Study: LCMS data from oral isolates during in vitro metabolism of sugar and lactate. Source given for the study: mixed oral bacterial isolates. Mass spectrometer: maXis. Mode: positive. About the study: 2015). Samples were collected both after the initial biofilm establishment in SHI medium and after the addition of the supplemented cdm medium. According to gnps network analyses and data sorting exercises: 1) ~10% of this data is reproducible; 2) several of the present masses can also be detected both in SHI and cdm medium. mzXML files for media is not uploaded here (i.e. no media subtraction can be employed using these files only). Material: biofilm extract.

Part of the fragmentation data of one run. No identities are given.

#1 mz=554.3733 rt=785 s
121.0662   50; 150.1284   42; 173.1266   41;
247.0961   43; 265.2043   57; 294.9326   45;
301.2169   45; 351.2343   51; 392.1942   45;
420.2031   42; 511.3879   92; 513.4088   39;
515.4299   72; 519.2264   46; 551.3090   47;
551.5548   41; 551.6271   235; 552.3177   92;
552.3802   43; 552.4634   54; 552.5477   65;
554.3707   1000

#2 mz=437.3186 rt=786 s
121.1011   89; 147.1209   96; 151.0769   98;
152.9910   78; 153.0894   95; 153.1264   88;
165.1244   77; 169.0992   85; 173.1291   106;
211.1539   75; 236.0580   89; 299.2367   74;
310.3052   338; 311.3092   247; 342.3285   88;
392.1977   78; 395.3492   92; 420.3210   88;
421.3621   84; 435.3239   98; 435.3615   96;
437.3169   1000

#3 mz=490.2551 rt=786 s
150.1277   79; 172.1129   43; 172.9895   92;
173.1238   41; 184.0751   49; 218.9213   45;
287.1979   42; 294.9425   40; 334.1071   41;
361.0990   55; 363.1039   46; 421.3440   40;
449.3378   81; 450.3487   45; 456.2363   44;
487.1198   171; 487.3322   59; 487.4045   52;
488.1197   89; 488.3240   82; 488.4230   135;
490.2513   1000

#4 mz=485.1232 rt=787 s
116.0521   91; 123.0428   40; 142.1620   41;
150.1297   34; 172.1139   181; 173.1240   34;
186.1297   74; 208.0862   38; 216.9226   36;
283.2087   34; 286.0351   64; 288.0352   73;
443.2933   46; 444.3236   37; 445.3394   44;
447.3248   63; 463.3419   43; 482.3629   86;
482.4771   69; 482.8024   37; 483.3584   98;
485.1202   1000

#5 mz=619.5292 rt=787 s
150.1274   102; 274.9270   49; 323.2528   89;
324.2562   43; 329.9517   36; 331.9537   50;
338.3431   35; 351.9529   43; 393.9713   56;
398.9731   39; 413.9777   53; 455.9910   54;
457.9799   37; 477.9962   97; 493.9930   46;
540.0046   192; 558.0178   54; 616.5662   37;
617.4424   72; 617.5040   92; 617.5844   35;
619.5251   1000

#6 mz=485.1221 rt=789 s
116.0526   305; 117.0555   109; 135.1138   128;
165.1246   107; 172.1177   128; 173.1138   107;
200.2078   109; 243.1547   113; 253.1963   111;
286.0292   109; 300.0594   113; 418.6667   117;
424.1740   138; 445.3090   206; 445.3476   167;
446.3061   118; 447.3803   117; 482.3131   113;
482.4647   293; 483.3663   274; 483.4695   134;
485.1192   1000

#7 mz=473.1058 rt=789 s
116.0533   126; 135.0027   73; 158.9670   69;
172.1153   430; 173.1190   117; 204.0855   69;
215.1034   59; 243.1734   65; 270.9753   83;
284.0267   59; 286.0336   144; 300.1472   69;
306.1104   63; 380.3160   63; 395.1520   61;
405.0441   68; 451.3869   65; 471.1042   1000;
471.2418   102; 471.3282   147; 471.3696   105;
473.1037   939

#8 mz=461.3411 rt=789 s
116.0543   62; 156.0787   52; 167.0688   46;
173.0927   70; 200.9457   56; 241.1974   45;
318.0317   53; 322.2227   46; 323.1701   59;
329.1725   57; 376.2711   48; 391.3357   62;
394.3098   44; 419.2840   43; 420.2890   44;
420.7787   46; 421.3224   49; 441.3797   45;
458.3837   59; 459.1364   47; 459.3234   495;
461.3381   1000

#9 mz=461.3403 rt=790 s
150.1259   33; 150.9793   38; 155.1427   46;
177.0927   31; 186.0544   40; 199.9453   30;
231.0388   29; 238.1716   41; 419.3061   29;
421.3148   36; 423.3371   29; 439.6585   43;
442.3166   40; 458.2667   35; 458.3151   40;
458.3543   31; 458.4370   35; 458.4671   35;
459.2556   35; 459.3212   284; 459.3755   63;
461.3384   1000

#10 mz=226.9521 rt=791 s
90.9762   892; 128.1400   785; 158.9633   892;
163.9375   785; 163.9579   677; 167.0687   692;
170.1647   1000; 172.1304   384; 184.2083   862;
186.9785   723; 196.1169   877; 211.1259   831;
225.1418   938

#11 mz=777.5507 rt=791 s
95.0858   100; 100.0809   87; 146.9826   212;
167.9777   101; 184.0749   360; 196.1169   84;
205.1625   89; 226.9449   84; 305.9849   87;
309.1681   85; 325.2161   87; 441.2332   84;
495.2944   111; 497.3082   179; 573.4792   136;
729.6023   80; 737.6010   81; 762.5259   85;
773.6110   168; 774.5505   131; 774.6069   97;
777.5480   1000

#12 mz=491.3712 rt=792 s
168.9958   107; 209.0913   173; 242.2784   183;
268.3039   101; 270.3367   151; 270.9705   117;
271.2701   106; 309.0176   101; 352.2235   107;
354.8279   102; 393.2314   116; 432.3737   101;
449.3405   139; 449.3719   102; 453.3208   114;
477.3257   107; 488.3313   346; 488.8339   352;
489.2957   166; 489.3409   138; 489.3972   153;
491.3663   1000

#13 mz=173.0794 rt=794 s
135.1037   73; 158.0941   102; 159.0967   103;
160.0965   117; 171.1006   98; 173.0787   1000

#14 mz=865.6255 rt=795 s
146.9810   111; 184.0747   117; 393.2968   681;
394.3044   100; 413.2628   336; 414.2713   183;
471.1068   91; 475.3745   97; 477.3336   523;
478.3354   125; 479.3504   279; 493.3200   99;
493.3680   97; 494.5686   134; 495.3026   554;
495.3448   321; 495.5662   144; 496.3084   130;
727.5818   161; 804.6219   91; 863.7026   118;
865.6185   1000

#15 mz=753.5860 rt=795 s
120.9665   37; 146.9821   27; 164.0087   28;
171.0052   35; 184.0729   74; 189.0192   36;
226.9508   26; 301.1395   101; 302.1461   57;
360.3230   45; 413.2648   1000; 414.2683   421;
415.2730   107; 431.2863   26; 570.5145   36;
571.5224   34; 589.5558   26; 694.5250   29;
749.5830   31; 750.5436   57; 751.5403   41;
753.5809   145

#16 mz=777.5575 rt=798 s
140.1450   35; 146.9818   46; 163.1436   29;
167.9827   89; 172.1070   29; 177.1670   33;
185.9886   54; 239.2234   33; 312.2624   32;
337.2828   34; 475.3732   50; 477.3739   32;
495.2974   44; 497.3072   60; 521.3091   59;
529.1829   30; 597.4890   30; 743.4836   31;
774.5347   83; 774.6199   43; 775.5284   80;
777.5597   1000

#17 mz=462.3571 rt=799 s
107.9654   30; 136.0756   23; 161.1265   22;
166.0833   45; 200.9627   22; 214.2520   23;
219.2034   23; 259.1241   20; 261.1720   26;
325.2128   31; 393.2082   23; 393.2950   28;
423.3302   38; 424.3627   30; 426.2795   22;
444.3326   22; 459.3228   41; 460.3243   63;
460.3718   24; 460.4015   20; 460.7731   27;
462.3534   1000

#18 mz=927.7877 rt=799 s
261.1260   29; 471.2481   78; 472.2503   61;
473.2415   34; 475.3868   1000; 476.3900   394;
477.3319   98; 477.3959   102; 478.3367   54;
479.3474   66; 479.4053   21; 480.3568   46;
481.3560   22; 925.7148   22; 927.7856   22

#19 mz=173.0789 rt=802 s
94.0639   124; 140.9731   107; 145.0782   139;
146.0848   105; 158.0966   129; 159.1017   124;
173.0786   1000

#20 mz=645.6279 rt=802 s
140.1402   72; 150.1302   110; 172.1173   142;
173.0769   164; 328.2198   61; 334.3076   1000;
335.3130   160; 336.3094   63; 341.3649   86;
360.2359   71; 363.1689   70; 462.3488   76;
472.1008   65; 599.4474   64; 601.4836   126;
642.4321   80; 642.5917   164; 643.4366   229;
643.5256   113; 643.5867   71; 644.0032   142;
644.0608   63

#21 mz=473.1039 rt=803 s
116.0525   170; 117.0567   58; 128.1467   53;
135.0041   53; 150.1319   51; 163.0418   55;
172.1148   386; 173.1152   86; 205.1227   52;
253.1234   60; 264.2654   60; 268.0287   51;
288.0340   83; 296.0274   51; 431.3250   51;
468.7340   65; 470.4765   83; 471.1033   1000;
471.2503   133; 471.3609   88; 471.4806   70;
473.1028   709

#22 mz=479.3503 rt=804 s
121.0969   56; 135.1230   56; 169.0000   64;
173.0795   56; 177.1272   61; 226.9432   58;
293.2263   55; 309.2417   56; 311.2748   52;
437.3355   54; 439.1238   85; 441.1444   53;
458.2924   58; 472.4598   57; 476.3200   54;
476.3923   95; 476.4243   69; 477.0838   77;
477.2215   54; 477.3341   735; 477.4066   122;
479.3468   1000

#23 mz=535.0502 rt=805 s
116.0516   205; 135.0005   51; 151.1310   43;
172.1144   422; 173.1170   70; 174.1151   32;
211.1522   31; 268.0317   33; 286.0292   62;
288.0348   35; 388.2192   34; 471.1042   1000;
472.1070   341; 473.1035   669; 474.1063   98;
475.0984   64; 493.3261   48; 494.3457   38;
532.3722   40; 532.4895   53; 533.3997   45;
533.4791   41

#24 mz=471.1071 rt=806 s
116.0538   159; 128.1440   191; 152.9248   35;
172.1153   414; 173.1221   56; 203.0785   35;
270.9868   42; 286.0298   46; 320.0010   36;
427.1338   46; 427.2943   49; 429.1325   174;
430.1427   35; 430.3304   44; 467.5300   41;
468.4590   80; 468.5382   194; 469.3126   46;
469.3812   104; 469.4624   64; 469.5428   36;
471.1040   1000

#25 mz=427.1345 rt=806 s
116.0521   167; 128.1430   1000; 129.1484   142;
165.1631   93; 171.1163   86; 172.1169   291;
173.1152   90; 204.0856   258; 206.0673   89;
222.0412   134; 226.9540   104; 240.1755   81;
255.9908   83; 301.9939   89; 305.1050   89;
318.0060   102; 363.1873   83; 394.1437   182;
396.1533   168; 425.2859   85; 425.3497   113;
427.1335   261

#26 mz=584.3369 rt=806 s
116.0538   42; 150.1276   64; 156.1380   120;
165.0684   42; 172.1139   88; 184.1197   51;
189.1456   39; 268.0793   67; 273.1682   40;
341.2647   93; 363.2437   74; 368.0895   40;
373.2391   47; 395.2171   123; 455.1765   206;
457.1824   52; 497.3902   42; 539.4230   37;
581.4118   41; 582.4016   127; 582.5945   77;
584.3358   1000

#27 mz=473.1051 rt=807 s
116.0518   287; 128.1447   101; 135.0014   102;
162.0067   56; 167.9936   49; 172.1152   508;
173.1168   86; 187.1473   47; 199.1133   47;
210.0690   49; 227.2071   48; 228.9714   55;
266.9477   48; 270.0228   89; 270.9724   59;
286.0374   51; 288.0318   52; 395.1545   49;
400.0767   52; 471.1054   964; 471.3331   64;
473.1021   1000

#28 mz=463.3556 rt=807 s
135.0050   58; 135.1184   33; 146.1089   32;
200.1452   24; 200.9541   30; 214.2564   58;
226.9432   27; 251.1232   33; 270.3196   60;
319.2893   26; 362.9262   24; 393.3105   27;
418.3206   32; 419.3185   27; 420.2196   34;
447.2148   25; 460.2837   48; 460.3255   42;
460.3748   212; 461.3372   314; 461.4720   31;
463.3537   1000

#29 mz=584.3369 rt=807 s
150.1266   647; 151.1304   171; 229.1341   150;
256.1850   187; 265.1526   140; 268.0733   196;
298.2470   147; 300.2886   206; 341.2620   150;
362.9186   150; 379.9226   154; 455.1830   156;
529.3683   185; 538.9883   150; 581.4343   201;
581.5055   180; 581.5781   178; 582.3996   465;
582.4886   206; 582.5954   273; 582.8143   140;
584.3332   1000

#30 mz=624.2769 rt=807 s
150.1284   71; 190.1294   44; 204.9745   55;
289.9355   46; 304.2018   43; 309.9479   57;
331.9557   84; 354.9368   45; 373.9664   44;
412.9851   54; 413.9743   59; 475.9876   105;
477.9898   68; 540.0035   253; 558.0082   48;
582.4726   43; 584.4538   83; 620.6191   60;
621.5978   47; 622.0297   1000; 622.4150   55;
622.6202   56

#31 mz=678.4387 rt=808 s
150.1285   265; 182.0880   95; 193.1240   110;
200.9492   152; 225.1046   104; 226.9532   106;
278.9381   103; 463.3044   681; 464.3016   304;
465.3037   101; 472.8882   97; 489.3177   388;
490.3188   132; 495.2690   97; 551.3252   230;
558.0466   95; 664.4448   175; 675.4716   107;
675.6635   166; 676.5830   117; 676.6628   149;
678.4349   1000

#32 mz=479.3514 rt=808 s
105.0693   83; 159.1117   104; 257.1526   65;
318.0068   64; 410.8564   65; 417.3443   89;
436.3807   73; 438.1161   69; 439.1282   156;
439.3040   85; 441.3100   110; 461.3388   60;
462.3627   60; 463.3036   70; 476.3074   117;
476.3372   114; 476.4209   63; 477.0948   67;
477.3346   698; 477.4240   232; 477.4628   68;
479.3484   1000

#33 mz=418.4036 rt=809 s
123.0782   44; 149.0245   33; 171.1162   30;
173.0796   39; 173.1398   45; 184.0726   53;
207.0369   34; 216.9169   38; 220.1147   33;
226.7993   37; 226.9460   30; 322.2477   40;
334.9678   40; 335.1827   44; 352.6982   34;
359.2617   42; 363.3282   31; 377.1981   31;
416.2329   31; 416.2786   31; 416.3338   35;
418.4013   1000

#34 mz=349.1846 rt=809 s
98.9810   32; 158.9637   69; 172.1200   69;
184.0726   48; 226.9522   62; 239.1771   68;
261.1430   39; 289.2492   62; 335.1609   98;
347.1734   68; 347.1994   72; 347.2587   102;
347.2921   63; 349.1817   1000

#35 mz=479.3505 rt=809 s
167.9910   93; 172.1174   88; 202.1238   116;
216.9294   112; 248.1956   93; 259.1496   89;
282.2719   88; 431.3607   123; 433.3553   96;
436.3131   88; 439.1379   182; 439.3037   149;
441.1345   100; 441.2947   254; 454.3473   98;
476.3252   251; 476.4153   125; 477.1100   177;
477.3297   917; 477.4133   132; 477.4954   95;
479.3476   1000

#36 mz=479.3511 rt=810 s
102.0879   80; 111.1209   78; 146.1017   84;
172.1215   87; 183.0546   96; 207.1142   70;
228.2222   70; 240.2432   74; 260.1886   75;
269.2254   73; 283.1385   71; 311.2362   85;
315.1591   73; 437.2892   94; 439.1350   161;
439.2816   144; 440.2798   78; 441.2973   181;
476.3201   111; 477.3311   683; 477.4029   266;
479.3503   1000

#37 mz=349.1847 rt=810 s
150.1271   65; 167.9961   51; 172.1095   78;
184.0728   79; 265.9601   50; 322.1191   67;
344.9742   40; 346.9620   36; 347.1695   74;
347.2142   60; 347.3291   43; 349.1832   1000

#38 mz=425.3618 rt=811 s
105.0733   31; 116.0500   29; 135.1183   29;
172.1143   90; 173.1188   29; 189.1263   30;
215.1792   34; 271.0211   31; 283.2054   29;
288.0269   56; 320.2430   38; 337.2224   29;
367.3260   30; 368.3107   29; 383.1427   39;
383.2089   30; 384.8938   32; 405.2923   34;
408.3711   30; 422.3622   33; 423.3579   48;
425.3600   1000

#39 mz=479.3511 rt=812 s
180.0847   72; 210.0718   90; 216.1290   72;
224.1396   77; 228.2402   77; 256.2614   120;
256.2932   71; 339.2098   69; 358.0479   71;
409.3289   88; 439.1288   83; 439.1621   86;
440.2827   72; 441.2987   711; 442.2939   110;
461.3239   97; 476.3294   96; 476.3821   112;
476.4228   100; 477.3289   1000; 477.4111   141;
479.3480   929

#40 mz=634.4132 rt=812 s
150.1292   304; 158.9743   138; 200.1001   116;
285.1378   118; 349.1600   125; 359.2209   273;
362.9240   181; 419.2791   409; 445.3000   196;
552.8635   125; 571.5020   150; 595.4547   208;
596.4370   156; 597.4657   304; 619.5538   125;
631.4550   306; 631.5261   163; 631.5906   158;
632.4617   525; 632.5188   136; 632.6094   198;
634.4076   1000

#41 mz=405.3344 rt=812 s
120.0872   76; 125.1312   90; 135.0004   106;
135.0258   93; 152.0161   81; 209.1325   79;
217.0868   82; 217.1895   70; 218.1085   82;
221.1641   89; 265.2238   82; 271.2472   84;
288.1569   73; 292.1707   71; 320.9342   73;
346.3283   95; 347.2697   89; 364.9098   95;
365.3070   87; 400.8253   78; 403.3093   82;
405.3323   1000

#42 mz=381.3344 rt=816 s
107.0863   72; 107.9675   69; 127.0532   67;
135.0028   61; 140.1427   77; 157.9192   63;
158.9663   84; 187.1148   88; 281.1197   84;
286.2145   56; 315.0152   74; 315.2130   65;
329.3244   52; 338.3384   68; 339.2689   52;
341.2071   53; 343.1435   66; 363.3095   66;
378.3279   50; 379.2187   56; 379.2953   76;
381.3333   1000

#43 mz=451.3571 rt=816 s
149.0999   59; 151.1482   103; 167.9963   88;
187.0113   88; 204.0866   75; 223.1398   56;
257.0619   65; 295.2076   73; 299.2379   75;
309.3469   59; 312.0446   56; 383.3340   71;
386.2111   69; 408.3354   72; 412.1193   69;
414.1368   81; 432.3287   61; 448.3438   73;
448.3832   103; 449.2798   102; 449.3376   349;
451.3539   1000

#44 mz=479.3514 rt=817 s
138.1333   38; 216.9230   42; 223.1548   37;
225.1123   55; 242.2868   43; 256.2614   99;
296.9016   48; 315.1528   40; 328.0076   40;
398.2482   40; 437.3427   41; 439.1230   97;
439.3015   46; 441.2987   1000; 442.3003   128;
460.3360   40; 476.3254   45; 476.4171   40;
477.3339   208; 477.4069   105; 477.4969   42;
479.3495   259

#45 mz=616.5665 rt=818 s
136.1094   45; 150.1261   98; 175.0858   35;
205.0411   29; 315.0046   37; 315.1600   37;
324.2517   30; 327.1826   31; 333.2074   50;
349.1418   33; 371.1927   37; 381.2677   30;
420.8933   34; 481.2912   30; 560.3860   30;
597.3904   32; 613.4627   76; 613.5524   41;
614.4627   167; 614.5613   58; 614.6235   32;
616.5661   1000

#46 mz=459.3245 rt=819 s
156.1360   136; 158.9676   152; 184.8891   141;
197.9749   118; 204.1549   170; 214.0191   129;
255.2050   182; 284.2818   175; 295.1620   152;
328.2274   152; 331.2051   129; 366.0345   162;
411.3087   129; 417.3152   285; 418.3209   141;
419.3284   126; 420.2974   116; 421.3221   131;
429.3132   139; 456.3605   134; 457.3136   316;
459.3209   1000

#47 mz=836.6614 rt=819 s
123.1092   77; 150.1261   89; 172.1207   98;
173.0761   144; 184.0734   692; 185.0721   99;
217.1062   95; 240.1879   71; 261.1431   71;
416.1922   80; 419.3473   72; 441.2977   106;
599.5034   81; 651.5889   81; 652.5980   134;
767.5552   77; 777.5949   82; 833.5804   90;
833.6448   256; 834.6000   159; 834.7573   83;
836.6622   1000

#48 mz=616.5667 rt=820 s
150.1283   140; 151.1309   38; 172.1147   48;
173.0735   59; 217.1044   41; 219.0147   37;
219.1796   34; 278.2039   38; 311.1695   40;
311.2994   34; 319.2216   44; 331.1432   36;
332.2958   34; 481.3678   36; 578.3114   36;
596.5000   35; 612.4509   43; 613.4551   138;
614.3190   34; 614.4638   86; 614.5555   95;
616.5651   1000

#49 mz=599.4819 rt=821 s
108.0873   143; 116.0499   126; 150.1271   342;
151.1285   230; 173.0762   166; 187.1472   149;
216.7820   122; 310.3104   141; 313.2653   141;
344.2242   139; 410.2031   139; 513.3750   132;
545.0997   126; 581.4888   147; 595.4943   130;
596.4395   381; 596.5150   236; 596.6015   230;
596.6345   137; 597.4579   853; 597.6230   145;
599.4741   1000

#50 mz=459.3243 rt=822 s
101.0389   145; 167.9884   131; 187.1472   185;
205.0913   123; 213.0940   198; 226.9478   164;
270.2255   255; 271.2275   147; 309.1856   158;
320.2892   129; 330.1884   177; 414.1587   139;
418.3106   137; 419.3397   142; 430.3360   158;
440.3474   123; 441.3025   137; 456.3947   126;
457.3145   397; 457.3509   190; 457.4619   174;
459.3198   1000

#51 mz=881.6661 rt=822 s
150.1260   127; 217.1063   340; 226.9533   118;
239.2448   135; 313.2583   118; 345.1996   144;
441.2945   860; 442.2975   368; 459.3355   129;
460.3181   116; 461.3369   749; 462.3409   440;
463.3560   1000; 464.3564   376; 465.3647   142;
466.5298   677; 467.5403   163; 471.1049   135;
473.1025   147; 878.7060   171; 879.6001   116;
881.6624   140

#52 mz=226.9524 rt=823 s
97.0971   838; 111.1183   973; 114.9591   946;
155.9717   811; 158.9636   500; 166.1208   311;
175.1541   392; 182.0906   527; 185.1027   932;
198.1160   1000; 208.1637   851; 225.1269   378

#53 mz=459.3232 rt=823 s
107.0841   307; 119.0860   210; 136.1172   139;
255.9810   183; 282.2817   161; 388.8434   124;
389.3065   139; 417.3278   187; 418.3050   198;
419.3019   217; 420.3441   210; 421.3094   131;
421.3461   150; 431.2984   247; 431.7366   259;
440.3001   150; 444.3572   154; 445.3436   135;
456.4517   232; 457.3109   243; 457.3651   401;
459.3245   1000

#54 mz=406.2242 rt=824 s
135.0026   232; 136.0260   272; 167.9927   790;
168.0398   148; 169.0019   119; 169.9897   179;
173.1317   117; 183.1825   137; 184.0672   237;
189.1617   142; 201.1615   137; 206.1013   124;
227.1859   113; 246.9104   119; 262.2566   122;
264.2687   161; 270.9764   230; 345.3288   122;
347.2620   168; 364.9155   166; 404.2309   142;
406.2208   1000

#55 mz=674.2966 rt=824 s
150.1268   237; 151.1324   74; 156.1386   151;
210.0933   139; 259.1097   96; 282.0937   354;
284.1002   104; 314.0668   320; 315.0685   91;
316.0656   82; 325.2137   71; 346.0406   78;
458.1258   76; 468.0994   140; 469.1028   71;
631.4241   76; 631.4854   82; 671.4909   87;
672.3179   69; 672.5685   68; 672.6140   218;
674.2953   1000

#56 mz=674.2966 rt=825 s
116.0520   106; 134.0977   102; 136.1109   201;
150.1260   907; 151.1298   167; 156.1389   171;
165.1501   109; 172.1167   269; 199.1328   102;
211.1017   133; 282.0948   236; 283.0881   120;
314.0646   842; 315.0716   108; 325.1370   109;
335.8714   103; 373.2003   112; 435.2752   105;
466.1133   102; 670.4874   121; 672.6281   350;
674.2949   1000

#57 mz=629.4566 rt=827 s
123.0914   151; 150.1297   557; 173.0784   548;
195.0953   117; 271.2012   124; 299.1342   116;
301.2117   187; 345.2012   182; 477.4025   151;
541.4071   128; 560.4971   753; 561.4991   228;
585.5074   140; 586.4934   116; 587.4329   210;
626.4132   245; 626.4410   154; 626.5601   142;
627.4429   506; 627.4890   116; 627.5546   161;
629.4540   1000

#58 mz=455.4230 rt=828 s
130.1630   61; 134.0124   73; 143.1268   51;
156.1386   340; 159.1090   64; 178.1190   55;
184.8888   56; 199.1801   1000; 200.1842   356;
201.1768   55; 204.0891   55; 217.1908   277;
250.1556   56; 282.2805   88; 283.2788   60;
323.1590   70; 394.9734   49; 397.1479   54;
419.3261   50; 452.4230   72; 453.3587   192;
455.4224   342

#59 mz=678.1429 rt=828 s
116.0534   144; 136.1124   116; 150.1273   265;
156.1385   287; 172.1154   334; 173.0270   160;
174.1098   159; 206.0091   1000; 212.1652   118;
280.0457   125; 314.0662   244; 321.2335   114;
379.1499   810; 380.1497   224; 505.0100   269;
612.4109   136; 674.6577   190; 675.5357   149;
675.9400   116; 676.3008   235; 676.5648   194;
678.1374   787

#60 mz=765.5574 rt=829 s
150.1266   1000; 171.0952   156; 173.0762   385;
177.1667   151; 184.0722   263; 185.0457   173;
215.1089   175; 217.1042   170; 226.9527   265;
279.2646   148; 292.9159   148; 300.2607   168;
361.2346   158; 472.3814   178; 706.5267   151;
746.5680   197; 762.5464   158; 762.6241   207;
763.2838   153; 763.4298   268; 763.5463   594;
765.5514   681

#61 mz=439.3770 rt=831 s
116.0500   18; 131.0889   23; 133.1041   21;
135.0814   27; 155.0858   21; 158.1042   18;
169.9906   16; 189.1675   16; 212.1481   17;
230.2500   16; 269.1961   16; 273.2208   15;
308.0111   15; 338.2833   16; 371.1888   20;
395.3274   16; 403.3277   15; 423.3576   21;
436.4224   22; 437.2281   57; 437.3529   28;
439.3748   1000

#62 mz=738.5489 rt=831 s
122.0779   41; 136.1118   56; 146.9763   40;
150.1273   243; 151.1114   41; 164.0078   42;
173.0771   66; 184.0723   48; 218.1086   47;
321.3053   41; 364.9043   47; 532.8947   40;
577.5255   42; 734.5066   44; 735.5261   81;
735.5635   56; 735.6201   40; 736.3104   43;
736.5208   68; 736.5988   107; 736.9860   43;
738.5488   1000

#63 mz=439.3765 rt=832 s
116.0501   25; 163.1463   29; 175.9503   25;
186.1388   28; 191.0308   28; 198.2243   29;
211.1494   26; 217.1869   24; 226.9525   25;
269.2085   31; 275.2711   28; 282.2789   44;
283.2025   25; 284.8224   28; 309.1371   27;
398.3646   26; 418.2682   30; 419.0297   25;
434.3299   24; 437.2313   41; 437.3556   67;
439.3745   1000
